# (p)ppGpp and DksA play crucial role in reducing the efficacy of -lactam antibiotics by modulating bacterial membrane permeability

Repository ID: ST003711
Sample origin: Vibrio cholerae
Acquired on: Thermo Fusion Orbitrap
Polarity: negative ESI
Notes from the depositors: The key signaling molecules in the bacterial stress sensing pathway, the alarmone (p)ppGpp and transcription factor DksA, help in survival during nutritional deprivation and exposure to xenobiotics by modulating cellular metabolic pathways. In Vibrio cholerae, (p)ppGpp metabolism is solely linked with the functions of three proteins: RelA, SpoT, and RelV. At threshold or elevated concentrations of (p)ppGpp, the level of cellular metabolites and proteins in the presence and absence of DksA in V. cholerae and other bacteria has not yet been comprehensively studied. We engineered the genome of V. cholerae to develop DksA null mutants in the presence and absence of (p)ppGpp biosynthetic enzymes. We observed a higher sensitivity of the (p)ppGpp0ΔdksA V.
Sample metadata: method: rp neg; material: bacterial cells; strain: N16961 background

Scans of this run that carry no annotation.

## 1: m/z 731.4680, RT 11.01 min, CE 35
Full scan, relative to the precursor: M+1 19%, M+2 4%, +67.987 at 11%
[
    140.011,4
    227.201,100
    228.205,48
    253.217,7
    254.221,4
    255.233,32
    256.236,22
    662.478,8
    663.480,55
]

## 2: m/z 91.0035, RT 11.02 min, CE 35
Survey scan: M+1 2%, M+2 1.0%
[
    53.234,85
    53.565,94
    57.393,87
    58.534,91
    62.994,93
    65.808,97
    67.069,100
]

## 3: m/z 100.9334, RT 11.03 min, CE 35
[
    54.149,100
    75.119,96
    89.043,96
]

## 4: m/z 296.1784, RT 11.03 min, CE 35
[
    96.960,6
    98.956,47
    98.964,13
    183.012,100
    184.020,15
    296.177,43
]

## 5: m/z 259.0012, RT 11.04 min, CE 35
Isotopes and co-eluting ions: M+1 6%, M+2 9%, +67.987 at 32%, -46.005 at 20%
[
    127.840,15
    136.057,16
    154.992,100
    174.998,80
    232.832,14
]

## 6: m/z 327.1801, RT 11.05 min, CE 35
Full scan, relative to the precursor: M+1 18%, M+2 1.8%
[
    183.012,12
    184.015,17
    185.008,52
    185.017,9
    327.181,100
]

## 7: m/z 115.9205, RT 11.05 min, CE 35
[
    51.962,5
    99.926,100
    103.946,4
    115.920,67
]

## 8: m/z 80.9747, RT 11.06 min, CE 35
[
    52.231,87
    54.218,99
    57.766,93
    72.687,100
]

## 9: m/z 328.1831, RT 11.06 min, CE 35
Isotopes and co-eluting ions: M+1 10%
[
    183.012,2
    184.015,5
    185.008,33
    185.016,6
    186.011,19
    328.182,100
]

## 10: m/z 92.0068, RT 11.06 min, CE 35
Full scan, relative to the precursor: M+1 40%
[
    50.641,85
    56.541,76
    59.605,87
    64.309,85
    64.329,100
    66.168,71
    73.861,77
    75.309,77
    86.895,81
    86.901,76
]

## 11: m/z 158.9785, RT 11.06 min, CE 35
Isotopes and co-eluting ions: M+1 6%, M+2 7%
[
    68.995,35
    69.924,15
    70.999,13
    75.005,17
    76.990,15
    102.989,100
    130.983,68
]

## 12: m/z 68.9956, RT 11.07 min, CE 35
[
    51.353,88
    56.034,100
    65.892,99
    66.121,98
]

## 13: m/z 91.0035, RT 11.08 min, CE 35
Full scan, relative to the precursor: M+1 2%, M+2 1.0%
[
    60.226,88
    63.203,84
    66.493,90
    74.661,75
    80.557,86
    86.696,100
]

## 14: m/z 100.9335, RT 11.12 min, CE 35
[
    50.288,92
    55.961,87
    84.549,100
    87.169,82
    87.458,84
    87.547,76
    89.632,93
    93.773,81
]

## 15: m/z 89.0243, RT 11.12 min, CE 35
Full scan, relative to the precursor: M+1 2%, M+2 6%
[
    51.507,15
    54.053,13
    69.665,13
    85.325,14
    89.024,100
]

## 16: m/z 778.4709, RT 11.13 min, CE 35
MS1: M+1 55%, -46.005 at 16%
[
    325.184,100
]

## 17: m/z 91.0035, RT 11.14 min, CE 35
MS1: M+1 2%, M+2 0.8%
[
    53.197,95
    54.610,100
    56.517,89
    61.169,94
    66.839,97
    77.544,92
    82.255,88
]

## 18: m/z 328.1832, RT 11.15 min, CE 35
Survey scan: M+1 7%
[
    68.995,1
    184.014,4
    185.008,26
    185.016,4
    186.010,14
    187.019,4
    328.182,100
]

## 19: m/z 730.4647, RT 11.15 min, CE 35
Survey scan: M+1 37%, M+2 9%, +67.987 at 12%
[
    140.011,5
    227.201,100
    253.217,29
    254.221,21
    255.234,36
    295.265,8
    296.267,10
    662.477,51
]

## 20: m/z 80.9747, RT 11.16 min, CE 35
[
    61.553,100
    71.929,93
]

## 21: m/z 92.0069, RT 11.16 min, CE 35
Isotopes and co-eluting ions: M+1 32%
[
    50.134,100
    53.920,99
    56.307,82
    60.082,84
    62.817,78
]

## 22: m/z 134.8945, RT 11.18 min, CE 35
[
    56.854,17
    57.744,18
    60.472,19
    64.839,17
    69.765,20
    85.687,17
    89.024,33
    95.736,19
    99.925,27
    104.244,17
    107.347,19
    134.894,100
]

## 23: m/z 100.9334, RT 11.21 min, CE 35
[
    54.944,87
    76.650,100
    84.088,85
]

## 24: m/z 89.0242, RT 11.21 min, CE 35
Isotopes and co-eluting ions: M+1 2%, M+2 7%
[
    69.529,16
    80.542,16
    83.825,14
    89.024,100
]

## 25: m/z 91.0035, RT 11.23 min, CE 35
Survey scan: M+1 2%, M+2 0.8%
[
    61.050,93
    64.569,95
    72.791,92
    80.596,100
    81.893,94
]

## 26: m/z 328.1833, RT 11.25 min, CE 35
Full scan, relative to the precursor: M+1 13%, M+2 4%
[
    62.963,3
    95.050,3
    112.985,4
    130.079,3
    137.891,3
    149.981,5
    150.002,4
    150.009,4
    185.008,29
    185.017,6
    186.011,13
    203.852,3
    217.117,4
    328.182,100
]

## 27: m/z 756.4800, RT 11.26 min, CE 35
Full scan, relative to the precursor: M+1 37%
[
    140.012,4
    253.217,100
    255.233,35
    688.492,39
]

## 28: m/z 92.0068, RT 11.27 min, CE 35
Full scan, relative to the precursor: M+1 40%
[
    50.081,83
    62.860,100
]

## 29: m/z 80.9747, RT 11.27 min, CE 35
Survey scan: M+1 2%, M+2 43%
[
    54.747,100
    57.246,87
]

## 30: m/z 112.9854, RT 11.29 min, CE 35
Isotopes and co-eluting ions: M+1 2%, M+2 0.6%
[
    68.995,100
]

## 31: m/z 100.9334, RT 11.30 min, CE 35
[
    50.605,91
    63.553,98
    80.348,90
    84.849,100
]

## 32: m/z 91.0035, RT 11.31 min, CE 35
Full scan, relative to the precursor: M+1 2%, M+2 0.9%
[
    52.451,89
    52.738,100
    53.371,83
    57.025,85
    67.149,79
]

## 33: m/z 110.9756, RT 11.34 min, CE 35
[
    78.959,14
    79.957,70
    89.103,11
    110.976,100
]

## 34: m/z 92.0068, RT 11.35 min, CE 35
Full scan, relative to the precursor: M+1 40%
[
    58.935,94
    60.513,78
    67.831,84
    75.101,84
    75.259,91
    88.060,100
]

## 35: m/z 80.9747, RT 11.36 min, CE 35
[
    53.187,77
    54.231,100
    63.118,74
    65.177,74
    71.105,86
]

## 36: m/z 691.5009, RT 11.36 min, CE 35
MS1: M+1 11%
[
    78.959,7
    140.012,9
    152.995,7
    196.038,4
    225.186,27
    227.202,11
    253.217,94
    254.221,100
    255.221,31
    255.235,90
    256.237,88
    257.239,21
    258.241,4
    691.509,54
]

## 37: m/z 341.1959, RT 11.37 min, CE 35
[
    135.897,2
    149.989,3
    150.002,3
    183.012,16
    184.015,11
    185.008,42
    185.017,9
    188.088,2
    197.028,2
    199.023,3
    216.989,11
    236.996,7
    257.001,2
    341.197,100
]

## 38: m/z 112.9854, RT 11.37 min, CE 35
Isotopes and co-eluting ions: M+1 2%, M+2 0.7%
[
    68.995,100
]

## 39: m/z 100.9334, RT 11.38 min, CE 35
[
    51.108,81
    64.580,100
    67.833,83
    98.132,91
    98.287,92
]

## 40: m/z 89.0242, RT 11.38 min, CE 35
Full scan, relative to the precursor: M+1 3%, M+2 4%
[
    60.355,16
    89.024,100
]

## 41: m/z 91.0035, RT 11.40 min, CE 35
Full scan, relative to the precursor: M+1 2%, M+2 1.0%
[
    56.659,95
    63.751,85
    65.146,100
    78.339,94
]

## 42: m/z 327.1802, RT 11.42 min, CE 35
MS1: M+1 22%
[
    100.075,3
    111.020,2
    183.012,12
    184.016,15
    185.008,48
    185.017,7
    186.015,5
    242.986,19
    268.083,3
    327.181,100
]

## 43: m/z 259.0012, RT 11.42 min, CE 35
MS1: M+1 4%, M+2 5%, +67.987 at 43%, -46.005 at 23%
[
    61.032,10
    75.075,12
    143.094,11
    154.992,100
    174.998,69
    251.121,11
]

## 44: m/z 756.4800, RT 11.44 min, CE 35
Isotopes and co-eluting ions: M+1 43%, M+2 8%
[
    253.217,100
    255.233,34
    688.492,41
]

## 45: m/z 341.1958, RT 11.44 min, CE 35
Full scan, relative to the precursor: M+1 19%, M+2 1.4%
[
    172.000,2
    183.012,11
    184.016,15
    185.008,47
    185.017,7
    216.989,4
    236.996,3
    341.197,100
]

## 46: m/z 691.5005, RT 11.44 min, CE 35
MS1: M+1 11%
[
    78.959,7
    140.011,5
    225.186,25
    227.202,8
    253.217,82
    254.221,100
    255.223,36
    255.234,36
    256.237,44
    257.239,20
    258.242,5
    339.200,25
    691.505,44
]

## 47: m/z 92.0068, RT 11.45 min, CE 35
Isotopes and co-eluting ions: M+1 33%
[
    54.238,97
    54.913,100
    79.309,97
    86.221,98
]

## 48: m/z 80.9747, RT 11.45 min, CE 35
[
    50.436,72
    52.126,95
    55.331,89
    55.449,100
    56.306,76
    62.044,87
    64.349,82
    68.611,84
    73.458,93
    75.168,87
]

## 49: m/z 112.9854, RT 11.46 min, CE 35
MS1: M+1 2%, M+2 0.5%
[
    68.995,100
]

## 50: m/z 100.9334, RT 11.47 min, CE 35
[
    50.033,82
    54.226,91
    54.836,98
    56.219,85
    58.665,86
    59.099,98
    67.280,92
    70.619,94
    71.222,100
    86.045,96
    90.632,88
]

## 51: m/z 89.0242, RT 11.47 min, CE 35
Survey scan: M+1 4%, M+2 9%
[
    53.968,25
    67.943,24
    75.881,23
    79.105,21
    89.024,100
]

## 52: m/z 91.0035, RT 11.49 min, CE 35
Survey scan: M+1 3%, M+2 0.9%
[
    50.056,92
    60.312,100
]

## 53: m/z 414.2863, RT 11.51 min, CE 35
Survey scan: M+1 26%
[
    61.988,100
    98.634,4
    124.486,4
    156.771,4
    210.722,4
    349.580,4
]

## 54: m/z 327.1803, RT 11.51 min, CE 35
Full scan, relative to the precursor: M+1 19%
[
    92.995,5
    133.889,4
    183.012,9
    184.015,14
    185.008,51
    185.017,8
    186.015,6
    191.151,4
    215.136,4
    236.221,4
    242.985,24
    262.992,5
    266.986,4
    327.181,100
]

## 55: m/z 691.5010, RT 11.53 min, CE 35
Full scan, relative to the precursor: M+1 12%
[
    78.959,7
    140.011,5
    225.186,16
    227.201,6
    253.217,74
    254.221,100
    255.223,47
    255.234,19
    256.225,8
    256.238,33
    257.239,19
    258.241,5
    339.200,7
    691.505,47
]

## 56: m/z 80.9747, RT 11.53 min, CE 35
[
    50.269,100
    61.739,97
]

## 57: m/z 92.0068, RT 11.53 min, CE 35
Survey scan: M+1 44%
[
    51.471,75
    63.643,74
    65.058,80
    73.816,87
    74.366,99
    76.708,81
    84.233,100
]

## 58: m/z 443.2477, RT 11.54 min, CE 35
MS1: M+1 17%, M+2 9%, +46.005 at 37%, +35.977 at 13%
[
    116.983,7
    325.257,8
    359.154,100
    427.214,46
]

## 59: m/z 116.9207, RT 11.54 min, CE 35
[
    73.029,10
    99.925,100
    100.926,7
]

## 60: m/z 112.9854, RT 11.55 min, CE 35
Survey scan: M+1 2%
[
    68.995,100
]

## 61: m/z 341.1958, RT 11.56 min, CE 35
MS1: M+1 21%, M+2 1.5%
[
    183.012,13
    184.015,13
    185.008,42
    185.017,6
    186.016,6
    216.989,8
    236.995,5
    341.198,100
]

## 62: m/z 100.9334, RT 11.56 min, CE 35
[
    51.712,93
    52.053,94
    60.927,87
    61.174,94
    61.533,92
    76.587,94
    85.580,100
    99.210,93
]

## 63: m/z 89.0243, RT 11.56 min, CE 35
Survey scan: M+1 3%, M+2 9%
[
    54.170,16
    89.024,100
]

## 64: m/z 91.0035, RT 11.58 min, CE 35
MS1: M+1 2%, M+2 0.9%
[
    82.722,99
    89.334,100
]

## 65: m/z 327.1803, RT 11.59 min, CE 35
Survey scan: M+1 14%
[
    183.012,14
    184.015,13
    185.008,55
    185.016,10
    242.986,32
    327.181,100
]

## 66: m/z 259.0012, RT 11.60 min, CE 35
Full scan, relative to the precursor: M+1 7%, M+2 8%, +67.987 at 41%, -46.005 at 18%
[
    58.924,13
    68.940,10
    68.995,15
    92.068,14
    119.146,11
    154.992,100
    169.907,11
    174.998,57
    210.266,11
    241.900,13
]

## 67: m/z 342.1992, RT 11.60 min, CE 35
[
    75.954,3
    92.995,3
    185.008,27
    185.016,6
    186.011,6
    226.036,4
    342.198,100
]

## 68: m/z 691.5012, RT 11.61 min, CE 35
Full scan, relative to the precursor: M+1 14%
[
    78.959,6
    140.011,5
    196.038,4
    225.186,12
    227.202,6
    253.217,84
    254.221,100
    255.223,41
    255.234,21
    256.237,34
    257.239,23
    258.242,5
    454.285,4
    691.504,47
]

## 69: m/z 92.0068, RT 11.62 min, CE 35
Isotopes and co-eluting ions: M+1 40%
[
    50.142,97
    52.139,100
    59.319,76
    75.289,84
]

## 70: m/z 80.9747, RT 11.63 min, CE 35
[
    55.766,100
    64.080,82
]

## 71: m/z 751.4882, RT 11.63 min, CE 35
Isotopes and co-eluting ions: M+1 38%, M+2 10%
[
    61.988,11
    149.998,4
    150.005,4
    253.217,100
    255.233,37
    688.492,46
]

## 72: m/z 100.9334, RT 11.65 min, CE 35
[
    56.440,90
    59.825,91
    61.276,97
    65.677,96
    82.901,100
    84.442,89
    85.675,90
    86.400,98
    93.318,91
]

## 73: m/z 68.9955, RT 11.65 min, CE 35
[
    50.767,94
    53.150,88
    53.836,100
    58.456,94
    60.652,100
    62.166,100
]

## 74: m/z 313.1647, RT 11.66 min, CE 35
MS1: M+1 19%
[
    53.905,4
    60.017,4
    67.082,4
    84.068,4
    99.103,4
    100.932,4
    116.050,4
    130.138,5
    183.012,10
    184.015,19
    185.008,59
    185.016,8
    206.931,5
    313.161,100
]

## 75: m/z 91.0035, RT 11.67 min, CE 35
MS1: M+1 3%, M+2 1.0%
[
    52.618,84
    63.939,86
    65.610,81
    68.363,95
    76.713,95
    83.046,100
    83.685,99
]

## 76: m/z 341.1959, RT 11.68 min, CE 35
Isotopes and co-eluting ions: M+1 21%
[
    78.079,2
    126.915,2
    183.002,2
    183.011,10
    184.015,10
    185.008,36
    186.016,9
    202.203,2
    216.989,17
    236.996,11
    257.002,3
    278.038,2
    341.197,100
]

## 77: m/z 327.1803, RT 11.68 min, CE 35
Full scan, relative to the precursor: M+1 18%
[
    122.882,4
    138.098,4
    183.012,7
    184.015,19
    185.008,46
    185.016,6
    186.016,6
    198.251,4
    242.986,34
    286.196,5
    327.181,100
]

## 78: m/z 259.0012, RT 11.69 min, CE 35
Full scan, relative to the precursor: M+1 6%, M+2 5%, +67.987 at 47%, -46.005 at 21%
[
    145.829,10
    154.992,100
    174.998,57
    181.972,8
    242.079,9
]

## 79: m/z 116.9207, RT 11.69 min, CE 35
[
    73.029,6
    99.926,100
    100.926,5
]

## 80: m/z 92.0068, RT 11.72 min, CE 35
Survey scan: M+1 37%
[
    55.700,87
    56.276,96
    56.484,100
    61.134,84
    65.919,85
    66.663,90
    76.145,93
    86.775,95
]

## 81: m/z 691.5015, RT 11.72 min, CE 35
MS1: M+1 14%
[
    140.011,6
    225.186,9
    227.201,7
    253.217,79
    254.221,100
    255.223,40
    255.234,26
    256.225,9
    256.238,34
    257.239,19
    691.504,49
]

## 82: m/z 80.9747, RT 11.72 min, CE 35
[
    50.076,100
    56.827,89
    57.804,85
    64.333,97
    66.407,83
]

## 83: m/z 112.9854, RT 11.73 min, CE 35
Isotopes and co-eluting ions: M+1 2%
[
    68.995,100
]

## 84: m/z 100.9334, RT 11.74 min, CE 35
[
    51.991,84
    56.001,77
    56.922,80
    63.028,85
    75.023,78
    75.994,87
    85.910,84
    85.998,78
    89.997,87
    91.971,79
    94.959,74
    95.047,77
    98.858,100
    98.891,90
]

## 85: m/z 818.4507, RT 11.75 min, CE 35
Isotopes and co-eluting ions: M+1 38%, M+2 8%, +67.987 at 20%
[
    78.959,15
    164.927,14
    196.038,26
    253.217,88
    255.233,32
    298.002,11
    355.180,8
    373.146,10
    375.162,20
    383.175,32
    385.191,7
    534.214,24
    536.230,32
    818.451,100
]

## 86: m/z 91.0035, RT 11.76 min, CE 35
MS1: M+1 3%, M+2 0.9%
[
    50.264,97
    80.041,100
    89.385,98
]

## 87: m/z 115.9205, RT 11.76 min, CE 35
[
    99.926,100
    115.920,70
]

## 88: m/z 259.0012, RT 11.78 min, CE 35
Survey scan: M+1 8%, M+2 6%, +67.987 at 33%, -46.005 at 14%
[
    58.968,12
    61.988,16
    102.948,19
    113.093,12
    113.884,14
    118.966,16
    146.938,14
    154.992,100
    162.836,16
    174.999,67
    217.252,13
]

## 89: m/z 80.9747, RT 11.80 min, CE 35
[
    50.147,63
    52.093,84
    56.492,78
    73.803,100
]

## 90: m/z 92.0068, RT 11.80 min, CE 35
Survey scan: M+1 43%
[
    58.927,100
]

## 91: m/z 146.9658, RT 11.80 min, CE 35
[
    61.988,100
]
